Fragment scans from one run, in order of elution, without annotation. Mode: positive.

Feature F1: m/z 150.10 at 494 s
intense [above 50% of base peak]: 91.06. moderate [15-50%]: 150.08,136.10,135.11,134.04,122.10,110.08,110.07,109.08,107.06.

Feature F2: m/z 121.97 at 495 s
intense [above 50% of base peak]: 121.97. moderate [15-50%]: 98.95. faint [below 15%]: 122.10,107.07,98.01,95.06,91.96,83.06,82.07,80.94.

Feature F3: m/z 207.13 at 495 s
intense [above 50% of base peak]: 83.06. moderate [15-50%]: 207.12,166.10,165.12,150.08,148.09,124.09,107.06. faint [below 15%]: 150.07,110.07.

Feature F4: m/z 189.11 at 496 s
intense [above 50% of base peak]: 189.11,148.09. moderate [15-50%]: 175.11,172.10,146.08,144.08,107.06,104.05,95.05,80.05.

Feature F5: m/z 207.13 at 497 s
intense [above 50% of base peak]: 165.11,148.09,83.06. moderate [15-50%]: 207.12,166.10,159.99,150.07,136.09,124.09,91.05.

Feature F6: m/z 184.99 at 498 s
intense [above 50% of base peak]: 116.97. moderate [15-50%]: 117.98. faint [below 15%]: 163.00,158.06,141.11,132.97,126.97,118.97,109.07,102.95.

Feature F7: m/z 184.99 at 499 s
intense [above 50% of base peak]: 116.97. moderate [15-50%]: 117.98,93.96. faint [below 15%]: 170.10,126.97,125.97,120.94,118.97,112.95,109.07.

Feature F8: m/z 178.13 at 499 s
intense [above 50% of base peak]: 91.06. moderate [15-50%]: 135.09,119.06,110.08,92.06. faint [below 15%]: 178.11,162.10,141.05,96.08,81.04.

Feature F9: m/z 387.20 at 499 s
intense [above 50% of base peak]: 387.20,385.26. moderate [15-50%]: 387.26,341.19,325.04,290.03,245.21,201.05,185.00,80.95.

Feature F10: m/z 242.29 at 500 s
intense [above 50% of base peak]: 242.29. moderate [15-50%]: 129.05,113.02. faint [below 15%]: 159.09,148.05,127.04,114.01,112.04,107.97,85.10.

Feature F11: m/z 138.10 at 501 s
intense [above 50% of base peak]: 138.10. moderate [15-50%]: 121.08,97.08,80.05. faint [below 15%]: 122.09,116.97,110.08,83.04,80.95,79.06.

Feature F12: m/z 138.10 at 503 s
intense [above 50% of base peak]: 138.10. moderate [15-50%]: 120.04,110.07,97.08,92.05,82.07,81.06,80.05.

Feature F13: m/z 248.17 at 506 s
intense [above 50% of base peak]: 124.09. faint [below 15%]: 206.14,189.08,186.09,165.11,163.10,148.09,135.08,83.06,80.95.

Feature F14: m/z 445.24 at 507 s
intense [above 50% of base peak]: 445.24. moderate [15-50%]: 445.32,443.34,443.19,399.24,386.16,354.55,193.05,179.10,177.12.

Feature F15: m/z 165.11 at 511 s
intense [above 50% of base peak]: 124.09,83.06. moderate [15-50%]: 165.11,148.09,125.07,123.09,107.06,84.05. faint [below 15%]: 126.06,82.07.

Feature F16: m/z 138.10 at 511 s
intense [above 50% of base peak]: 138.10. moderate [15-50%]: 97.08. faint [below 15%]: 137.97,123.08,122.07,121.07,108.07,97.05.

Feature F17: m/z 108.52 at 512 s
intense [above 50% of base peak]: 98.95,80.05.

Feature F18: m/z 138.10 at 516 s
intense [above 50% of base peak]: 138.11,138.06,96.08. moderate [15-50%]: 126.97,122.08,121.07,120.08,97.08,95.06,80.95.

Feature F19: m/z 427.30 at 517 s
intense [above 50% of base peak]: 427.31. moderate [15-50%]: 425.29,299.05. faint [below 15%]: 425.23,425.16,389.12,384.11,357.14,311.30,214.18.

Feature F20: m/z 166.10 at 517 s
intense [above 50% of base peak]: 124.09. moderate [15-50%]: 166.10,83.06. faint [below 15%]: 166.14,148.09,125.09,107.06,84.06,84.05,80.05.

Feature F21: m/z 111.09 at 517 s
intense [above 50% of base peak]: 106.01,97.01. moderate [15-50%]: 111.10,111.06,109.51,107.01,96.01,88.01,83.06. faint [below 15%]: 82.05.

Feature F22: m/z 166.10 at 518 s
intense [above 50% of base peak]: 124.09. moderate [15-50%]: 166.10,83.06. faint [below 15%]: 166.14,148.09,125.09,125.07,107.06,84.06,84.04.

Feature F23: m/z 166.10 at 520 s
intense [above 50% of base peak]: 124.09. moderate [15-50%]: 83.06. faint [below 15%]: 166.10,148.08,125.07,123.09,122.08,107.06,76.96,75.42.

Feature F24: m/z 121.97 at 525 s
intense [above 50% of base peak]: 121.97. moderate [15-50%]: 122.10,122.07,98.95. faint [below 15%]: 106.07,103.96,94.07,90.37,83.06,82.07.

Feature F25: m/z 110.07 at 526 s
intense [above 50% of base peak]: 106.02,97.01. moderate [15-50%]: 110.07,94.05,93.05,82.07. faint [below 15%]: 109.98,92.05,89.01.

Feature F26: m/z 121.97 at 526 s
intense [above 50% of base peak]: 121.97. faint [below 15%]: 122.10,122.07,107.01,98.95,82.07,81.05,80.94,80.05.

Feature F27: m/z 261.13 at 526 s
intense [above 50% of base peak]: 261.13. moderate [15-50%]: 259.11. faint [below 15%]: 221.08,177.09,174.06,149.06,133.08,119.09,105.06,96.08.

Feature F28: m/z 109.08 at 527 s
intense [above 50% of base peak]: 109.08. moderate [15-50%]: 80.94. faint [below 15%]: 109.10,106.01,97.01,93.06,92.05,83.06,80.05.

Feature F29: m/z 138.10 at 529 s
intense [above 50% of base peak]: 138.10. moderate [15-50%]: 97.08,95.06. faint [below 15%]: 138.07,123.09,121.04,110.08,109.08,98.06,97.06.

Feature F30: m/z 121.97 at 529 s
intense [above 50% of base peak]: 121.97. moderate [15-50%]: 122.10. faint [below 15%]: 122.07,121.87,121.83,111.72,98.95,95.06,83.06,80.94.

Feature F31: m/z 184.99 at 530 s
intense [above 50% of base peak]: 116.97. faint [below 15%]: 167.09,134.99,127.97,125.97,112.95,104.95,104.05,97.08,96.96.

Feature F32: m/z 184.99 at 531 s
intense [above 50% of base peak]: 117.98,116.97. moderate [15-50%]: 126.97,118.97,104.95. faint [below 15%]: 185.11,169.03,112.09,94.96,79.06.

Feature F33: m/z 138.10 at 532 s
intense [above 50% of base peak]: 138.10. moderate [15-50%]: 97.08. faint [below 15%]: 122.09,119.06,98.07,95.05,91.05,81.06,80.95,80.05.

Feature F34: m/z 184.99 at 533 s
intense [above 50% of base peak]: 116.97. moderate [15-50%]: 148.96,126.97,120.97,117.98,102.96. faint [below 15%]: 171.08,164.55,99.97,84.04.

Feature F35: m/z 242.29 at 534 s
intense [above 50% of base peak]: 242.29. moderate [15-50%]: 85.10. faint [below 15%]: 192.01,172.11,130.05,129.05,119.06,113.02,109.08,81.00.

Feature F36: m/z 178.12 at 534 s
intense [above 50% of base peak]: 91.06. moderate [15-50%]: 178.12,175.10,160.05,136.09,125.09,119.06,95.06,84.05. faint [below 15%]: 91.03.

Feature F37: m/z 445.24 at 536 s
intense [above 50% of base peak]: 445.24. moderate [15-50%]: 445.35,445.31,443.34,400.25,399.24,353.25,306.89,244.11,117.96.

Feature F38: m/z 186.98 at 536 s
intense [above 50% of base peak]: 118.97. moderate [15-50%]: 187.09,159.10,119.98. faint [below 15%]: 164.99,161.08,146.09,132.98,105.95,96.97.

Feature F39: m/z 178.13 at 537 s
intense [above 50% of base peak]: 178.13,119.05. moderate [15-50%]: 178.03,136.09,136.07,134.08,123.09,122.07,112.91,91.05.

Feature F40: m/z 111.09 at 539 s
intense [above 50% of base peak]: 106.02,97.01,88.01. moderate [15-50%]: 111.09,111.06,107.03,98.01,83.06.

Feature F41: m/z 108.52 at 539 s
intense [above 50% of base peak]: 92.05. moderate [15-50%]: 93.06,82.07,80.94.

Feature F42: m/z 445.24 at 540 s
intense [above 50% of base peak]: 445.25. moderate [15-50%]: 443.34,399.23. faint [below 15%]: 445.31,241.14,195.99,159.07,97.00,82.95,80.95.

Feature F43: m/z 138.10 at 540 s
intense [above 50% of base peak]: 138.11. moderate [15-50%]: 123.08,122.06,95.07,84.94,79.05. faint [below 15%]: 121.08,97.04,94.04,81.05.

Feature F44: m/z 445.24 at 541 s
intense [above 50% of base peak]: 445.24. moderate [15-50%]: 445.34,443.34,399.24,385.19,171.03,117.97,107.09. faint [below 15%]: 443.30,443.19.

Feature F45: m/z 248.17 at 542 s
intense [above 50% of base peak]: 124.09. faint [below 15%]: 191.13,189.11,188.14,162.08,148.09,130.06,125.09,107.07,83.06.

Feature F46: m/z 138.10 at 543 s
intense [above 50% of base peak]: 138.10,93.30. moderate [15-50%]: 138.08,116.97,114.91,110.08,98.07,97.08,79.06. faint [below 15%]: 121.08.

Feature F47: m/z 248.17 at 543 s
intense [above 50% of base peak]: 124.09. moderate [15-50%]: 125.09,83.06. faint [below 15%]: 248.24,203.14,189.12,165.12,148.09,107.06,93.62.

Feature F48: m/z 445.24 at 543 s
intense [above 50% of base peak]: 445.24. moderate [15-50%]: 443.34,443.30,422.64,399.24,82.95. faint [below 15%]: 445.32,375.25,188.10,80.95.

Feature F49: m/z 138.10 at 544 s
intense [above 50% of base peak]: 138.11. moderate [15-50%]: 121.08. faint [below 15%]: 138.19,109.96,109.07,98.06,90.38,80.05.

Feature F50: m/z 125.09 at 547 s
intense [above 50% of base peak]: 83.06. moderate [15-50%]: 125.09. faint [below 15%]: 125.11,124.97,108.07,107.06,97.08,84.06,84.05,80.05.

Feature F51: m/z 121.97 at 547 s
intense [above 50% of base peak]: 121.97. faint [below 15%]: 122.10,120.09,108.07,107.06,98.95,93.05,82.94,80.94,80.05.

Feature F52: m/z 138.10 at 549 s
intense [above 50% of base peak]: 138.11,97.08. moderate [15-50%]: 122.09,121.08,79.06. faint [below 15%]: 122.06,116.97,96.06,80.95,80.05.

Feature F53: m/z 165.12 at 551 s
intense [above 50% of base peak]: 124.09. moderate [15-50%]: 165.11,83.06. faint [below 15%]: 148.09,123.08,123.06,109.08,107.06,106.06,93.07.

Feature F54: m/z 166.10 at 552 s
intense [above 50% of base peak]: 124.09. moderate [15-50%]: 166.10,148.09,83.06. faint [below 15%]: 125.09,123.08,122.09,107.06,84.05,82.07.

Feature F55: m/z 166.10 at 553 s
intense [above 50% of base peak]: 124.09. moderate [15-50%]: 125.09,83.06. faint [below 15%]: 166.10,149.09,149.07,148.09,123.09,121.08,107.06.

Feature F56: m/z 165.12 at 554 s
intense [above 50% of base peak]: 124.09,83.06. moderate [15-50%]: 165.12,148.09,125.07,123.09,107.06,80.05. faint [below 15%]: 147.10,134.08.

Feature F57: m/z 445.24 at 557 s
intense [above 50% of base peak]: 445.24. moderate [15-50%]: 445.32,443.34,443.30,399.24,242.29,173.08,148.99,128.69. faint [below 15%]: 211.09.

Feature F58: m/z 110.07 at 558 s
intense [above 50% of base peak]: 110.07. moderate [15-50%]: 106.02,105.02,97.01,96.01,92.05,88.01,85.50,83.06,80.94.

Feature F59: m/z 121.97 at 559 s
intense [above 50% of base peak]: 121.97. moderate [15-50%]: 122.07,98.95,94.07,83.06,80.94. faint [below 15%]: 122.10,108.07,95.51,82.06.

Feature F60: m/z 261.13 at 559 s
intense [above 50% of base peak]: 261.13. faint [below 15%]: 261.17,215.09,205.12,190.12,174.10,171.00,162.09,147.08,123.08.

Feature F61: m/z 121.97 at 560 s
intense [above 50% of base peak]: 121.97. moderate [15-50%]: 122.10,98.95,83.06,80.94. faint [below 15%]: 117.96,106.07,104.95,94.05,79.06.

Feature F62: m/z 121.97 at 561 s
intense [above 50% of base peak]: 121.97. moderate [15-50%]: 98.95,82.07. faint [below 15%]: 108.95,108.02,107.07,106.07,95.06,83.06,79.06.

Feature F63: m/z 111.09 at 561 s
intense [above 50% of base peak]: 106.02. moderate [15-50%]: 111.07,97.01,88.00,83.06. faint [below 15%]: 111.10,107.85,107.02,94.51,82.07.

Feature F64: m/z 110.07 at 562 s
intense [above 50% of base peak]: 110.07,97.01,83.06. moderate [15-50%]: 106.02,94.51,94.06,93.07,93.05,92.05,84.05.

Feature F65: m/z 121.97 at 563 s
intense [above 50% of base peak]: 121.97. moderate [15-50%]: 122.07,98.95,82.07,80.94. faint [below 15%]: 122.10,120.06,107.07,83.06,81.06.

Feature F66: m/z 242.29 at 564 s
intense [above 50% of base peak]: 242.29. moderate [15-50%]: 129.05. faint [below 15%]: 225.14,176.09,156.07,140.29,131.06,113.02,111.04,105.06.

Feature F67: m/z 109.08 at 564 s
intense [above 50% of base peak]: 109.08. moderate [15-50%]: 106.02. faint [below 15%]: 109.45.

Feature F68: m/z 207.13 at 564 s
intense [above 50% of base peak]: 148.09,124.09,83.06. moderate [15-50%]: 207.13,166.14,166.10,165.11,107.06,84.08,80.95.

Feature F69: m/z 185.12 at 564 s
intense [above 50% of base peak]: 117.98,116.97. moderate [15-50%]: 185.12,126.97,118.97,95.96. faint [below 15%]: 148.97,142.16,140.10,102.96.

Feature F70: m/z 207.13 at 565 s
intense [above 50% of base peak]: 148.09,83.06. moderate [15-50%]: 207.12,165.12,149.07,124.09. faint [below 15%]: 141.98,134.06,107.14,84.05.

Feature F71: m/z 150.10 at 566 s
intense [above 50% of base peak]: 91.06. moderate [15-50%]: 150.10,110.06,109.08,105.06,92.05. faint [below 15%]: 123.10,110.09,109.04,108.90.

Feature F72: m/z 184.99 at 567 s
intense [above 50% of base peak]: 117.98,116.97. moderate [15-50%]: 145.09,134.98,127.98,118.98,101.07,84.04,80.95. faint [below 15%]: 128.96.

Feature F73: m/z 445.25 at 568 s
intense [above 50% of base peak]: 445.24,80.95. moderate [15-50%]: 443.34,184.98,95.09,90.98,82.95. faint [below 15%]: 200.07,127.04,111.09.

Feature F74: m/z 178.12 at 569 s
intense [above 50% of base peak]: 91.06. moderate [15-50%]: 178.13,178.10,136.09. faint [below 15%]: 150.10,134.09,121.08,119.05,94.91,94.07.

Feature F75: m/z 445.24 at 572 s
intense [above 50% of base peak]: 445.24. moderate [15-50%]: 445.31,443.33,282.10. faint [below 15%]: 443.15,361.26,357.18,150.98,116.99,96.07.

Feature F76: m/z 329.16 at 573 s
intense [above 50% of base peak]: 329.16. moderate [15-50%]: 230.14,107.06. faint [below 15%]: 327.21,125.08,124.09,109.04,107.97,83.06,80.05.

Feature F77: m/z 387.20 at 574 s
intense [above 50% of base peak]: 387.20. moderate [15-50%]: 385.26,385.22,341.19,177.12,102.95,91.06. faint [below 15%]: 295.19,214.11,109.07.

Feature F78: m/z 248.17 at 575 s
intense [above 50% of base peak]: 124.09. faint [below 15%]: 248.18,230.10,189.12,165.12,148.09,148.07,125.09,107.06,83.06.

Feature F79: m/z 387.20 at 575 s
intense [above 50% of base peak]: 387.20. moderate [15-50%]: 387.27,385.30,385.25,384.29,339.21,325.01,184.98,118.97,81.05.

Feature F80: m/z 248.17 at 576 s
intense [above 50% of base peak]: 124.09. moderate [15-50%]: 148.09,83.06. faint [below 15%]: 208.08,207.06,189.12,165.12,138.13,125.09,107.06.

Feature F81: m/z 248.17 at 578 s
intense [above 50% of base peak]: 124.09. faint [below 15%]: 246.25,206.10,150.08,148.09,136.05,125.09,107.06,98.06,80.95.

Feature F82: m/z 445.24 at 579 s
intense [above 50% of base peak]: 445.24,443.33. moderate [15-50%]: 443.28,399.24,251.09,80.95. faint [below 15%]: 216.18,210.03,185.46,123.09.

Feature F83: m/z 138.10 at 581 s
intense [above 50% of base peak]: 138.10,97.08. moderate [15-50%]: 122.08,121.08,80.05. faint [below 15%]: 111.09,106.05,104.05,96.08,96.07.

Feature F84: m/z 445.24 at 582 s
intense [above 50% of base peak]: 445.24. moderate [15-50%]: 445.31,443.33,399.24,80.95. faint [below 15%]: 341.21,196.02,191.09,191.03,77.75.

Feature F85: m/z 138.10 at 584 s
intense [above 50% of base peak]: 138.11. moderate [15-50%]: 122.09,105.05,97.08,95.06,93.07,83.06,82.05. faint [below 15%]: 98.08,96.06.

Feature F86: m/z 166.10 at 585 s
intense [above 50% of base peak]: 124.09. moderate [15-50%]: 166.10,148.09,125.09,83.06. faint [below 15%]: 166.13,136.09,123.10,107.07,97.08.

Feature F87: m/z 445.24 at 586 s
intense [above 50% of base peak]: 445.24. moderate [15-50%]: 445.34,443.33,419.97,399.24,341.20,90.98,80.95. faint [below 15%]: 236.99,79.06.

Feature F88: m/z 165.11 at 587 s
intense [above 50% of base peak]: 124.09,83.06. moderate [15-50%]: 165.12,148.09. faint [below 15%]: 125.08,123.08,110.08,108.05,80.95,79.06.

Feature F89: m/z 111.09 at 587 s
intense [above 50% of base peak]: 111.09,106.02,97.01,83.06. moderate [15-50%]: 107.01,102.96,98.00,96.99,85.51,82.94.

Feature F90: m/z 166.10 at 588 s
intense [above 50% of base peak]: 124.09. moderate [15-50%]: 148.09,83.06. faint [below 15%]: 166.13,166.10,125.07,123.08,109.06,107.06,84.05.

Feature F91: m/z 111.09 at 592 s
intense [above 50% of base peak]: 111.09,106.02. moderate [15-50%]: 107.01,103.51,100.95,98.01,97.01,88.01,85.50. faint [below 15%]: 95.50.

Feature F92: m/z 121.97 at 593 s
intense [above 50% of base peak]: 121.97. moderate [15-50%]: 98.95,80.94. faint [below 15%]: 122.10,117.97,110.04,108.51,103.96,83.07,80.06.

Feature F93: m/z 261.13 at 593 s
intense [above 50% of base peak]: 261.13. moderate [15-50%]: 161.10. faint [below 15%]: 243.13,180.10,175.10,160.06,93.07.

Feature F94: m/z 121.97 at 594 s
intense [above 50% of base peak]: 121.97. moderate [15-50%]: 122.10,122.07,98.95,83.06,82.07,80.94,79.06. faint [below 15%]: 108.95,106.07.

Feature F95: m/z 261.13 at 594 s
intense [above 50% of base peak]: 261.13. moderate [15-50%]: 163.12,131.09,130.08. faint [below 15%]: 261.08,178.01,177.09,161.10,160.08,137.06.

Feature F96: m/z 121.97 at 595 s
intense [above 50% of base peak]: 121.97. moderate [15-50%]: 98.95. faint [below 15%]: 122.10,108.95,97.03,96.05,95.06,83.06,82.06,80.94.

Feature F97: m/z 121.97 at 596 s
intense [above 50% of base peak]: 121.97. moderate [15-50%]: 122.10,98.95,83.06,80.94. faint [below 15%]: 94.07,94.06,91.06,79.05,78.04.

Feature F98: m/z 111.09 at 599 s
intense [above 50% of base peak]: 111.09,106.02,97.01. moderate [15-50%]: 111.06,88.01,84.05. faint [below 15%]: 111.28.

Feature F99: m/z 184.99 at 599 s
intense [above 50% of base peak]: 116.97. moderate [15-50%]: 135.99,127.98,118.96,117.98. faint [below 15%]: 162.99,139.11,119.06,101.06,93.96.

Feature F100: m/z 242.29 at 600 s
intense [above 50% of base peak]: 242.29. moderate [15-50%]: 129.05. faint [below 15%]: 147.04,146.05,136.09,131.03,117.08,105.05,93.04,85.10.

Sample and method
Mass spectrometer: maXis
Run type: blank
Project: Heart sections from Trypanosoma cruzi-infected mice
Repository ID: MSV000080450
